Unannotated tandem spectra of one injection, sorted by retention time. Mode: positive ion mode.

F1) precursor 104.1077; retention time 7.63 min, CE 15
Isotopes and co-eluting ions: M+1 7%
104.107:100

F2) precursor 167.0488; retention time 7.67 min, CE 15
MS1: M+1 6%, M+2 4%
110.009:29 125.030:37 126.024:100 127.054:92 141.069:31 150.022:27 152.062:37 165.071:29 167.053:51

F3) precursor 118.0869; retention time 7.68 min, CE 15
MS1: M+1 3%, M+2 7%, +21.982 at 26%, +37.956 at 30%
113.164:62 118.085:100 118.090:86

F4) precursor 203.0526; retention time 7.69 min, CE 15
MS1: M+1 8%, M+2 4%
101.016:100 103.014:18 103.056:10 105.048:9 157.080:12 168.063:9 178.079:15 189.089:18 201.063:19

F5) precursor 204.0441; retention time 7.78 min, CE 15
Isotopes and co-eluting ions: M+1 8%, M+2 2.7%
101.017:100 102.022:6 102.999:4 115.056:2 116.103:3 116.132:2 118.038:3 120.046:2 123.053:2 123.871:2 128.062:2 132.041:2 133.079:4 141.070:3 148.115:2 150.137:3 156.095:2 162.092:8 164.062:2 171.114:2 176.107:4 177.116:2 178.122:2 187.078:3 191.075:5 192.140:4 192.145:2 193.152:5

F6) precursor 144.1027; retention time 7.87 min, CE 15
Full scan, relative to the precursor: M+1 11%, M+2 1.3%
102.053:5 130.079:6 142.068:6 144.103:100

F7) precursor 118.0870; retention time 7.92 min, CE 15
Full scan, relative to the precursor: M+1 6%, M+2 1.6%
102.057:6 102.091:11 103.057:9 104.948:12 106.025:10 109.910:12 113.149:9 116.075:7 118.088:100

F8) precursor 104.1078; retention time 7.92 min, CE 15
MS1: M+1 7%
104.107:100

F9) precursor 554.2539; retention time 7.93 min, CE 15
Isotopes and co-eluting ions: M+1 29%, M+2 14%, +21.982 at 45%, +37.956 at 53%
162.063:7 195.080:11 201.937:9 342.187:8 373.246:7 411.224:13 411.237:14 424.849:7 429.235:29 429.244:29 430.250:12 431.281:26 432.152:8 482.206:11 500.212:10 500.219:19 500.270:7 518.213:16 518.228:10 518.238:11 519.236:17 536.235:40 536.249:16 537.235:16 537.254:7 538.230:7 538.284:9 554.250:100

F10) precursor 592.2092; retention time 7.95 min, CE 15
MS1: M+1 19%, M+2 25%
116.018:2 164.111:1 165.041:2 197.134:1 212.130:2 221.171:2 228.164:2 285.160:2 334.191:2 343.161:4 343.167:5 344.173:6 345.173:2 416.169:1 416.339:3 418.351:2 430.738:2 451.302:2 452.281:3 466.293:2 466.303:1 469.305:3 469.312:3 470.303:2 500.251:2 541.345:2 550.377:2 592.208:100

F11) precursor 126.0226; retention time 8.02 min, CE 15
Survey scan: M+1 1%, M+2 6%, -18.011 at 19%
108.012:71 123.194:100 126.021:69 126.026:91

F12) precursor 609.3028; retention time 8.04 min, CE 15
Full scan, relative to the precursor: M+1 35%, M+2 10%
124.046:3 147.066:8 150.104:3 180.103:27 213.991:8 221.086:7 267.001:21 267.998:3 270.162:3 281.043:8 281.187:3 305.150:4 308.200:6 318.243:4 327.163:3 351.157:3 355.065:7 356.073:6 356.081:3 400.985:9 402.992:4 467.299:3 468.275:3 483.312:4 489.174:3 518.226:3 549.227:3 609.303:100

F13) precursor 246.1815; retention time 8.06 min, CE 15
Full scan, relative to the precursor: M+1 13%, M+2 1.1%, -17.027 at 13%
100.076:51 105.071:5 114.045:4 115.056:3 117.104:100 118.087:7 118.105:6 130.072:3 130.086:5 132.084:3 136.068:4 137.998:4 143.092:3 148.951:6 154.080:3 163.967:22 163.972:11 163.986:3 170.084:5 170.099:3 190.072:4 191.083:4 193.961:9 196.968:5 201.158:3 225.226:5 229.154:3 246.182:19

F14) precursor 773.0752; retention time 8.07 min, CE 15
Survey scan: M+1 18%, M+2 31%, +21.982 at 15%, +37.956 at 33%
148.004:100 149.005:5 150.001:5 150.010:2 273.019:61 274.018:2 274.023:2 275.014:3 275.020:2 398.033:50 399.033:3 400.019:2 400.030:6 523.046:21 525.037:1 525.056:2

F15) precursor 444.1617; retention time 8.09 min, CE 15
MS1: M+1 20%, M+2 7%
120.082:73 121.103:29 128.111:32 145.100:48 149.019:31 150.058:38 151.113:49 163.999:35 166.002:29 166.095:40 183.116:48 193.101:33 211.086:29 212.146:32 220.060:30 220.167:46 223.147:28 224.099:31 263.072:36 265.937:30 271.205:46 298.148:33 302.152:30 327.236:29 334.197:38 363.881:31 426.298:48 444.160:100

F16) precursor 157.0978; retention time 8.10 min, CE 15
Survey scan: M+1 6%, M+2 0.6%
100.076:26 111.092:77 114.889:28 115.088:65 128.057:38 128.063:50 132.064:55 133.915:22 143.061:23 157.096:100

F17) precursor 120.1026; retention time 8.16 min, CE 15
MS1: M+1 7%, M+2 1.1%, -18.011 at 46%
102.092:100 103.094:8 103.100:4 120.101:16

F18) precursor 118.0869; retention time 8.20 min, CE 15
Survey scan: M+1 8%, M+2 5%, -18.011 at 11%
101.137:14 102.093:30 103.095:7 104.098:7 105.043:8 118.085:100

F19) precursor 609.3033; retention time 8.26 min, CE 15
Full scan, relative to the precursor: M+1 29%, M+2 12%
120.082:1 126.022:1 127.028:1 136.078:1 147.064:1 180.101:12 221.082:1 266.994:1 267.004:1 303.173:1 355.063:1 355.074:1 444.402:1 450.422:1 452.879:1 555.409:1 590.855:1 591.303:1 609.302:100

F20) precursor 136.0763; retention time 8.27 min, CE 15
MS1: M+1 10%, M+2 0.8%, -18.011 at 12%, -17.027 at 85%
104.047:6 104.052:6 107.049:100 108.053:7 109.066:4 111.031:9 117.059:11 119.039:4 119.052:31 119.086:4 120.044:39 134.060:7 136.075:9 136.079:2

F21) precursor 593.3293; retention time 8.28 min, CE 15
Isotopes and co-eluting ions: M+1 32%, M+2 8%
343.161:1 593.329:100

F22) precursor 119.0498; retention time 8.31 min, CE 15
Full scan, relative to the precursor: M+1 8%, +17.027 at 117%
102.090:100 102.094:64 103.095:100

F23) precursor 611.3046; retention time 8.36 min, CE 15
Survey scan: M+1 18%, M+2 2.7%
120.081:3 121.084:2 138.092:10 143.119:2 180.102:100 181.107:10 182.115:2 207.028:2 221.083:3 231.041:2 256.171:2 266.078:2 266.997:3 268.025:2 283.267:3 303.168:10 304.171:2 319.164:2 355.068:4 355.075:2 357.064:2 420.183:2 439.198:2 473.166:2 483.145:2 581.663:2 608.365:3 611.302:70

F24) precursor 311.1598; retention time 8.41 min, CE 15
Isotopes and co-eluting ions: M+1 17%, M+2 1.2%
110.096:3 120.081:4 125.048:70 126.049:6 126.056:3 126.090:6 127.051:3 130.088:9 139.067:3 140.072:100 141.076:7 147.992:7 152.070:3 154.088:6 166.002:3 166.086:3 178.123:4 180.107:3 191.033:6 193.113:3 224.122:4 224.129:14 249.163:3 253.192:3 269.151:6 273.008:5 293.157:5 311.159:56

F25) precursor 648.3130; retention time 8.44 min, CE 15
126.054:5 162.109:4 191.032:5 205.119:5 237.203:4 262.116:5 273.004:42 273.011:10 274.008:8 274.999:5 275.005:4 291.016:4 341.124:4 345.166:3 346.125:4 393.205:3 398.020:15 451.260:3 469.176:4 473.417:5 475.312:3 479.188:4 524.803:4 533.293:4 566.297:4 575.862:3 598.000:4 648.313:100

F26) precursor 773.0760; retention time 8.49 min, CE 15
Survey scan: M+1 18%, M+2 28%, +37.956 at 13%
148.005:100 149.007:2 150.001:3 273.019:53 274.018:3 275.015:4 398.032:48 399.034:4 400.029:6 523.047:16 524.045:2 525.045:2

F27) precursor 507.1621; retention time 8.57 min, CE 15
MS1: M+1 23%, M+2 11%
104.108:7 120.081:5 124.998:6 126.028:6 127.087:5 131.029:6 136.064:6 149.008:5 155.085:8 163.967:6 182.163:5 184.071:11 201.044:6 213.086:5 216.046:5 249.984:6 273.048:5 287.948:5 313.168:5 327.179:6 332.136:6 353.020:6 373.092:5 394.167:5 407.236:5 436.211:6 466.222:6 507.165:100

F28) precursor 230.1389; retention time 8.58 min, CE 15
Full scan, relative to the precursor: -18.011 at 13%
104.009:73 107.062:48 108.069:62 109.079:44 111.094:57 115.149:44 121.038:50 126.082:50 127.088:49 128.060:44 128.069:42 129.047:43 133.055:70 139.087:73 140.112:52 142.087:82 143.082:44 143.087:41 146.062:55 148.081:51 151.084:81 157.075:44 159.121:45 168.078:45 173.085:44 186.126:42 192.140:100 230.143:66

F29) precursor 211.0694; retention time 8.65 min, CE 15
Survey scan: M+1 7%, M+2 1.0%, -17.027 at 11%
110.046:100 112.114:49 113.028:41 115.056:44 118.069:37 123.056:54 124.064:45 125.072:44 128.065:56 133.055:44 135.093:39 139.053:49 139.059:41 141.050:57 146.070:49 150.113:37 151.050:57 152.014:71 165.065:59 167.080:65 169.064:80 171.072:37 180.092:36 182.057:39 183.057:60 195.081:47 195.091:35 211.073:52

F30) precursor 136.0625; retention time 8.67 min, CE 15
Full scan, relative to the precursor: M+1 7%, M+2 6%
107.046:44 107.053:29 109.076:58 119.023:71 119.035:100 119.142:31

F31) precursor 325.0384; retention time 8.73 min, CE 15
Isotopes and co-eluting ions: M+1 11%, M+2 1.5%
103.054:58 106.064:62 107.062:30 112.041:52 121.086:35 122.039:30 126.095:31 134.062:69 135.069:35 137.098:35 139.033:34 144.078:32 147.995:100 149.080:43 152.073:32 164.074:43 164.085:49 168.084:30 168.115:34 174.090:45 183.090:33 188.069:38 191.098:34 194.103:46 197.010:47 224.059:36 299.128:30 308.113:41

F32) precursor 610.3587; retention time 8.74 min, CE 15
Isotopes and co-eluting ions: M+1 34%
120.081:3 121.090:1 124.077:1 136.112:1 138.092:5 162.093:1 163.087:1 166.086:1 169.098:4 180.102:100 181.099:10 181.106:10 182.106:1 183.113:5 303.171:7 304.178:1 306.181:3 308.197:13 309.200:2 610.354:1

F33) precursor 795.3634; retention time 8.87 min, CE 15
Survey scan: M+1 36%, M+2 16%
506.281:1 552.275:1 635.315:5 636.317:2 637.315:1 663.312:5 664.313:2 665.312:1 680.335:1 681.321:10 682.312:1 682.329:3 683.313:1 690.360:1 706.351:6 706.366:1 707.354:3 707.369:1 708.351:1 778.337:20 779.339:8 780.323:1 780.344:2 795.364:100

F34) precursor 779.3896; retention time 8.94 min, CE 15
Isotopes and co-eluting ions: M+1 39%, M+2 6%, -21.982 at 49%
184.073:100 186.106:24 230.095:14 268.053:13 300.141:9 337.220:11 342.017:8 353.185:8 353.191:8 428.076:8 490.290:8 492.173:10 507.263:8 554.331:12 576.234:12 577.240:14 610.298:8 617.355:9 619.339:22 620.329:10 635.644:11 647.335:10 665.332:8 666.344:10 757.448:9 760.435:11 762.377:11 779.381:99

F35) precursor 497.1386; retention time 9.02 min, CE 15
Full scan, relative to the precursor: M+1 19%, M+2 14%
116.017:3 120.045:5 127.033:7 130.051:45 142.033:5 143.029:3 148.040:22 162.022:3 164.989:26 166.986:3 170.027:4 172.061:9 180.984:15 184.073:3 186.106:23 187.055:3 189.033:5 194.016:5 208.978:5 209.039:5 224.062:8 229.065:4 247.071:3 247.077:4 268.052:100 269.055:12 270.050:12 275.069:6

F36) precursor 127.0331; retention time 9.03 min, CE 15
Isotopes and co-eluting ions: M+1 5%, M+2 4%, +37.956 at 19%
100.022:6 101.026:8 102.023:6 125.018:6 127.033:100

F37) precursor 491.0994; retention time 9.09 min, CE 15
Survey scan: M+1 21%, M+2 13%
130.052:9 145.059:7 153.063:5 155.082:7 163.982:5 164.988:47 177.033:6 179.976:7 180.982:10 186.107:9 207.024:81 222.047:15 223.052:16 224.061:12 243.044:8 268.053:21 304.994:100 320.988:62 339.055:8 348.073:8 348.980:9 364.061:9 376.978:20 392.062:48 408.052:36 408.060:23 436.050:14 491.100:8

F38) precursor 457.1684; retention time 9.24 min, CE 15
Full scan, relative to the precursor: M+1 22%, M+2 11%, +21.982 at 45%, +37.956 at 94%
113.108:12 125.016:2 125.019:2 126.022:2 126.026:6 127.029:2 127.034:4 143.028:2 165.032:1 184.091:100 185.093:11 185.098:22 186.083:3 186.089:2 186.105:9 187.092:1 192.059:2 199.111:2 212.238:1 230.095:5 310.115:12 311.117:2 312.107:2 312.114:1 326.112:9 327.110:3 339.026:2 366.410:2

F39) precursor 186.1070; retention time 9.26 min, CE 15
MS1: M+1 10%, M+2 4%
100.021:13 100.025:5 101.975:3 105.055:3 114.115:2 115.051:3 126.093:13 127.033:100 127.102:3 128.037:19 129.028:5 130.054:3 130.063:2 141.064:2 145.075:4 145.089:3 148.128:3 153.123:3 155.086:3 167.803:2 168.102:9 168.106:3 169.047:5 170.137:3 179.067:3 181.824:3 183.946:3 186.109:32

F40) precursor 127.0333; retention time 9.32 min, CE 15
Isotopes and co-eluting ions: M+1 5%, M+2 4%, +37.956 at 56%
127.031:100

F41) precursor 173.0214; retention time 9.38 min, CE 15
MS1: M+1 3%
107.059:37 110.102:34 131.051:39 155.878:100 160.058:56

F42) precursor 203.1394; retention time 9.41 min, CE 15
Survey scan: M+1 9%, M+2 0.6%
100.039:24 100.042:23 102.062:9 116.073:22 119.047:11 123.860:11 124.875:20 128.094:11 129.005:9 130.117:10 130.124:11 134.007:10 134.068:11 137.073:10 142.091:18 144.065:47 146.106:9 146.982:12 148.110:11 153.157:10 162.076:10 168.109:9 174.130:11 175.147:20 180.084:10 180.803:16 197.806:10 203.139:100

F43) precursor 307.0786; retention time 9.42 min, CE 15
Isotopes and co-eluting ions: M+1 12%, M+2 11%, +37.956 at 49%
105.072:13 121.916:10 126.021:9 126.027:13 126.053:8 127.033:100 128.038:13 132.886:16 132.891:7 134.029:8 142.031:9 142.053:8 144.067:27 147.086:9 156.079:10 160.044:14 173.086:9 174.094:12 178.098:11 186.104:21 190.089:16 190.892:8 207.069:20 212.922:9 229.987:9 260.128:8 261.053:8 267.279:8

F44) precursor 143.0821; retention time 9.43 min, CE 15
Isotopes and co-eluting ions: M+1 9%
142.061:37 143.073:39 143.083:100

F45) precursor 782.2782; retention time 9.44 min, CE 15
120.082:20 176.872:23 176.878:32 184.072:42 186.100:21 193.065:12 272.974:23 277.921:13 298.129:14 325.148:16 375.009:18 416.155:13 435.009:25 435.016:37 494.098:13 521.221:15 563.603:25 575.432:22 587.834:14 591.815:15 607.463:13 611.219:13 635.322:15 738.106:13 751.744:13 768.806:14 775.613:17 782.286:100

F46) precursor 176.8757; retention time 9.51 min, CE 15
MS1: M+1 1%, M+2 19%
124.061:18 133.086:19 134.090:49 144.070:31 152.110:26 176.873:100

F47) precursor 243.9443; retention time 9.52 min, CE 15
110.071:39 113.110:100 117.102:53 118.997:33 121.078:27 125.017:30 128.110:36 130.054:38 136.087:28 141.013:48 141.018:18 144.141:18 145.067:21 148.866:34 156.074:21 177.140:18 183.147:33 184.092:17 185.923:57 188.112:43 209.063:29 216.094:30 226.141:34

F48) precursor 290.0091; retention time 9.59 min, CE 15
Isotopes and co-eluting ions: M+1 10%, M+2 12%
110.009:39 111.055:43 112.042:43 114.059:63 116.016:98 118.062:47 122.011:41 124.025:69 126.035:73 132.886:41 140.020:39 146.106:67 152.038:53 153.048:51 153.074:45 155.083:63 157.051:36 162.066:51 166.137:71 167.076:41 170.028:69 172.046:37 175.060:59 199.054:39 205.035:51 209.005:39 209.109:57 212.166:100

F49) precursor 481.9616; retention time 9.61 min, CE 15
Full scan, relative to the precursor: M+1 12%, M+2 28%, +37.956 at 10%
116.844:1 159.118:1 160.118:1 167.115:1 171.919:1 176.876:3 178.874:2 187.804:1 236.788:1 243.746:1 257.933:1 260.942:2 280.978:1 285.917:2 286.919:1 288.922:2 311.212:1 334.252:1 340.977:1 343.986:2 352.707:1 362.248:1 369.953:1 371.968:1 387.971:5 389.973:1 439.293:1 481.961:100

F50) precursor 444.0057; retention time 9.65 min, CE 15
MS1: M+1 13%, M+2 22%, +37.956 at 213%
116.068:10 153.002:15 171.095:11 174.895:9 176.875:100 178.874:87 181.078:15 200.809:10 205.958:15 205.964:17 245.979:9 249.002:12 250.809:9 257.947:9 292.109:10 314.960:66 314.965:33 316.966:12 317.963:19 332.000:54 332.009:10 332.992:37 350.959:26 368.982:13 374.128:10 398.991:9 413.096:17 444.009:95

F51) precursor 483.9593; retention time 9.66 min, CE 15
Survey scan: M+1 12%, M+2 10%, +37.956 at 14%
136.937:5 151.037:8 160.882:7 162.040:6 176.877:100 178.874:25 178.880:9 179.881:6 186.894:9 192.133:6 211.057:8 212.852:7 224.096:6 227.878:7 230.888:43 231.272:6 240.265:5 250.805:7 268.841:15 273.036:5 332.033:6 343.986:7 370.758:5 371.107:7 394.428:6 394.439:6 410.977:8 451.280:8

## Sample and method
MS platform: Waters SYNAPT G2-S
